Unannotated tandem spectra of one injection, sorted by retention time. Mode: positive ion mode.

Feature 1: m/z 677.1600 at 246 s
m/z 80.0546[9] 87.0451[26] 89.0587[76] 102.0678[28] 117.0901[14] 124.0817[19] 133.0854[100] 144.0760[22] 155.0982[12] 166.0906[15] 168.1066[10] 177.1119[39] 199.1271[7] 210.1187[7] 221.1398[18] 243.1519[11] 309.1959[7] 337.1039[16] 365.1447[12] 366.1416[8] 674.8907[17] 675.6512[8].

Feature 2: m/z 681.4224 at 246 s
m/z 87.0463[12] 89.0599[100] 90.0596[16] 102.0690[17] 124.0818[24] 133.0883[26] 146.0954[17] 177.1146[45] 178.1168[17] 188.1036[24] 190.1186[21] 199.1220[20] 219.1185[14] 265.1663[14] 276.1554[16] 337.0960[30] 365.1348[31] 366.1414[37] 368.3450[15] 412.0844[13] 622.0303[13] 636.5453[12].

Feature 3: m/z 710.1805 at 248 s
m/z 80.0558[12] 87.0456[10] 89.0598[79] 102.0686[14] 117.0903[16] 124.0822[21] 133.0861[100] 134.0907[9] 146.0935[14] 155.1001[20] 168.1083[23] 177.1118[55] 188.1008[9] 190.1224[14] 199.1252[24] 210.1161[14] 221.1410[53] 243.1512[22] 254.1455[13] 265.1644[19] 283.1711[11] 707.4260[12].

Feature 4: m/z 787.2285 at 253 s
m/z 89.0597[60] 117.0893[20] 124.0787[24] 131.0702[21] 133.0859[100] 146.0940[34] 157.0859[19] 161.1161[23] 166.0899[21] 168.0376[32] 168.1067[25] 177.1138[56] 190.1226[24] 199.1282[34] 212.1366[18] 219.1180[21] 221.1411[70] 243.1550[21] 254.1428[19] 265.1621[38] 287.1874[20] 784.3724[18].

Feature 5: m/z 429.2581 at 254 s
m/z 119.0029[10] 126.0432[10] 133.9680[9] 149.0186[7] 163.0221[7] 170.9773[7] 197.1305[8] 204.7734[8] 208.0514[7] 252.0839[9] 277.0172[10] 284.1725[8] 294.8845[7] 296.2065[11] 299.0918[7] 339.0205[11] 341.1596[8] 342.0547[10] 370.8827[8] 395.1422[10] 401.0911[7] 429.2574[100].

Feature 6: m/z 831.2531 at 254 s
m/z 80.0534[13] 87.0430[27] 89.0596[94] 102.0666[16] 117.0900[24] 124.0808[42] 133.0861[100] 134.0924[19] 144.0779[11] 168.1095[13] 177.1132[61] 190.1213[16] 199.1268[17] 212.1138[9] 212.1337[11] 221.1405[34] 231.1366[8] 263.1419[9] 265.1686[11] 287.1580[8] 828.7551[9] 829.0134[16].

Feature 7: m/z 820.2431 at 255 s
m/z 89.0598[91] 102.0679[18] 124.0824[24] 131.0647[24] 133.0843[85] 146.0947[57] 155.1032[15] 161.1164[24] 175.0979[14] 177.1111[100] 199.1228[63] 221.1376[39] 234.1498[22] 243.1491[28] 265.1644[31] 315.2082[14] 450.2768[15] 476.4196[17] 595.3478[17] 676.9274[15] 716.9861[15] 817.9803[33].

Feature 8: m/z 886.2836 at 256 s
m/z 80.0537[20] 87.0479[21] 89.0596[62] 102.0694[16] 117.0905[27] 124.0801[19] 131.0741[13] 133.0850[100] 134.0933[12] 146.0906[10] 155.1024[11] 175.0977[15] 177.1124[60] 190.1212[15] 199.1245[15] 221.1403[28] 243.1519[28] 265.1646[22] 287.1766[9] 353.2142[18] 883.5400[9] 883.7779[13].

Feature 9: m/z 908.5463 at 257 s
m/z 87.0456[24] 89.0601[91] 102.0668[30] 117.0902[29] 124.0805[37] 133.0876[100] 144.0797[16] 146.0933[22] 166.0876[18] 168.1049[22] 177.1122[82] 199.1266[23] 221.1391[77] 243.1492[42] 265.1672[37] 287.1809[17] 298.1707[16] 309.1808[18] 326.8472[17] 353.2144[24] 905.7916[29] 907.0225[22].

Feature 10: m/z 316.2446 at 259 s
m/z 84.0815[2] 85.0278[9] 86.0291[2] 99.9874[2] 105.0343[7] 141.0171[1] 149.0586[100] 149.9593[2] 150.0199[2] 150.0602[12] 172.9457[2] 237.9477[2] 255.1695[2] 257.1566[5] 258.1443[3] 261.1407[2] 262.1486[1] 272.0159[2] 279.1588[2] 296.2275[2] 299.1345[2] 316.2462[51].

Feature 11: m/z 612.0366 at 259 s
m/z 80.0536[10] 87.0424[20] 89.0588[81] 102.0667[34] 113.0590[7] 117.0906[12] 124.0797[42] 133.0850[100] 144.0753[7] 146.0924[26] 155.0981[24] 164.1027[7] 166.0877[8] 168.1052[18] 175.0962[6] 177.1105[66] 188.1016[7] 199.1240[17] 210.1183[8] 221.1357[27] 243.1480[12] 309.1913[6].

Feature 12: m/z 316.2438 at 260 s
m/z 85.0267[52] 105.0317[11] 124.0807[3] 135.1053[3] 149.0573[100] 150.0602[18] 161.1349[3] 172.9982[3] 173.1096[3] 225.1307[3] 228.0648[3] 241.0588[3] 245.9659[3] 246.1318[3] 257.1674[5] 266.1620[4] 267.0787[3] 273.0308[3] 274.9075[3] 292.1386[3] 314.2226[4] 316.2452[59].

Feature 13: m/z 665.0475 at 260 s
m/z 80.0545[17] 87.0434[15] 89.0586[86] 102.0667[30] 124.0779[34] 131.0661[10] 133.0840[100] 134.0874[8] 144.0757[18] 146.0927[29] 155.0969[14] 166.0875[11] 168.1045[15] 177.1101[69] 188.1015[23] 190.1175[8] 199.1222[12] 210.1127[15] 221.1352[27] 232.1271[12] 265.1641[15] 276.1534[9].

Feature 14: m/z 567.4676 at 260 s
m/z 80.0545[31] 87.0426[17] 89.0584[89] 102.0668[35] 117.0891[9] 124.0791[45] 131.0676[7] 133.0841[100] 144.0744[12] 146.0921[35] 155.0968[27] 166.0878[12] 168.1047[22] 177.1092[64] 178.1115[7] 188.0993[10] 190.1167[7] 193.1096[6] 199.1206[12] 210.1129[7] 221.1362[21] 232.1283[7].

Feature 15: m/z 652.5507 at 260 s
m/z 80.0538[22] 87.0426[24] 89.0583[94] 90.0619[7] 102.0665[40] 117.0894[11] 124.0794[34] 131.0694[7] 133.0840[100] 144.0743[11] 146.0921[23] 155.0974[24] 166.0888[7] 168.1040[18] 177.1101[48] 188.1008[8] 199.1250[26] 210.1156[9] 221.1353[33] 243.1475[10] 265.1627[11] 337.1006[30].

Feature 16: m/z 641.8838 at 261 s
m/z 80.0544[23] 87.0428[19] 89.0583[87] 102.0665[33] 117.0902[10] 124.0791[32] 131.0683[9] 133.0840[100] 134.0867[8] 146.0924[44] 155.0966[18] 166.0876[9] 168.1042[21] 175.0926[9] 177.1096[63] 188.1019[8] 190.1192[8] 199.1214[17] 210.1136[8] 221.1354[25] 243.1476[13] 265.1576[7].

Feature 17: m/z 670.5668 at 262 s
m/z 80.0539[24] 87.0431[26] 89.0594[100] 90.0620[9] 102.0668[30] 117.0900[15] 124.0800[41] 133.0847[87] 144.0730[13] 146.0934[27] 155.0995[12] 166.0883[15] 168.1069[14] 177.1110[76] 178.1165[9] 188.1037[10] 199.1226[23] 210.1171[10] 221.1374[36] 232.1267[10] 243.1468[11] 265.1643[18].

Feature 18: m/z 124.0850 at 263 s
m/z 79.0564[7] 83.0582[5] 84.0550[6] 84.9604[14] 112.0402[5] 124.0870[100].

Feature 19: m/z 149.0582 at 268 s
m/z 105.0337[31] 106.0332[14] 132.0053[6] 136.9965[5] 138.0277[8] 149.0603[100].

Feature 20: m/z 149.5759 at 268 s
m/z 105.0343[100] 106.0355[10] 113.9946[11] 129.0224[9] 141.9494[15].

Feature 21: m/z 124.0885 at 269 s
m/z 84.9592[6] 107.0633[7] 124.0857[100].

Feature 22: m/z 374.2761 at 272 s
m/z 131.0861[4] 145.1002[7] 147.1163[3] 159.1166[4] 171.1176[4] 197.1328[3] 199.1479[5] 213.1640[6] 227.1465[4] 227.1804[5] 239.1799[8] 240.1842[3] 245.1526[8] 254.2023[5] 255.2092[3] 273.1843[3] 319.2420[3] 337.2504[5] 355.2636[100] 356.2672[29] 357.2724[4] 374.2795[10].

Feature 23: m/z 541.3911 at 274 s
m/z 87.0398[9] 117.0919[46] 124.0752[10] 133.0910[17] 175.1333[43] 177.0575[10] 199.1292[30] 200.9993[13] 233.1823[16] 291.2148[21] 292.9804[10] 296.9921[10] 337.1056[13] 339.0376[15] 349.2657[10] 425.7127[12] 441.3298[100] 442.3399[46] 459.3443[22] 475.5512[11] 484.2752[10] 541.3937[13].

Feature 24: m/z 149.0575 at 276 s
m/z 99.0480[6] 105.0321[22] 106.0374[7] 110.0078[5] 135.0001[5] 149.0596[100].

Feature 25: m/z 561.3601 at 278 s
m/z 117.0915[8] 133.0883[14] 168.1069[6] 175.0791[6] 190.0959[8] 212.1334[7] 217.0837[7] 228.8636[9] 232.1405[12] 242.8851[7] 251.0821[8] 265.1671[6] 278.9566[7] 281.1655[7] 299.9517[6] 301.8433[7] 319.2176[7] 349.1230[6] 454.2513[8] 466.1105[9] 476.8870[7] 561.3615[100].

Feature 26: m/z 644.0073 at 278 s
m/z 89.0606[61] 117.0808[32] 133.0873[100] 150.0701[34] 175.0974[45] 186.9949[29] 197.0100[24] 197.1122[27] 199.1032[24] 232.1279[28] 237.1451[43] 260.2053[30] 348.7051[38] 369.2471[30] 416.3798[30] 444.0618[34] 472.0414[29] 505.3172[30] 515.1161[25] 573.2822[25] 585.7040[34] 622.0291[34].

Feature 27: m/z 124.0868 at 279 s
m/z 123.0560[13] 123.0947[15] 123.9658[11] 124.0338[9] 124.0621[14] 124.0854[100].

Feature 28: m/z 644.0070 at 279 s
m/z 91.0779[7] 102.0668[13] 133.0470[6] 168.1098[10] 197.1156[5] 199.1187[6] 246.9811[5] 311.1635[8] 316.8593[6] 400.2480[6] 401.3219[6] 435.2175[5] 465.9408[6] 519.5633[6] 546.7734[6] 549.0164[5] 572.1054[5] 573.2769[5] 583.0570[5] 597.0620[6] 613.9733[7] 644.0110[100].

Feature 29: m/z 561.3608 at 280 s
m/z 89.0577[14] 102.0683[28] 115.0342[8] 133.0873[20] 144.0759[8] 155.0899[8] 157.0323[10] 196.0846[8] 231.9739[10] 232.1421[8] 255.9166[8] 295.1235[13] 359.1038[8] 377.2136[11] 427.0480[8] 433.0193[11] 436.4457[11] 437.1852[8] 482.9427[8] 491.2608[8] 518.0566[11] 561.3604[100].

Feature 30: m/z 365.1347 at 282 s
m/z 114.9850[6] 117.0943[5] 134.0924[3] 137.0665[3] 147.0848[3] 161.0986[4] 162.0891[4] 185.1340[6] 196.0574[4] 204.9209[5] 209.1162[4] 220.1046[4] 231.0183[3] 270.9729[4] 272.1353[4] 299.9602[3] 318.0163[3] 328.2805[3] 363.1617[5] 365.1371[100].

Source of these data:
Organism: Homo sapiens
MS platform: impact
Time: day 18
Clinical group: healthy
Extract: ethanol-water (9:1)
Method: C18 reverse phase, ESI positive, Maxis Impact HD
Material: feces
Project: Malawi Legume Study
Keywords: Stool, metabolomics
MassIVE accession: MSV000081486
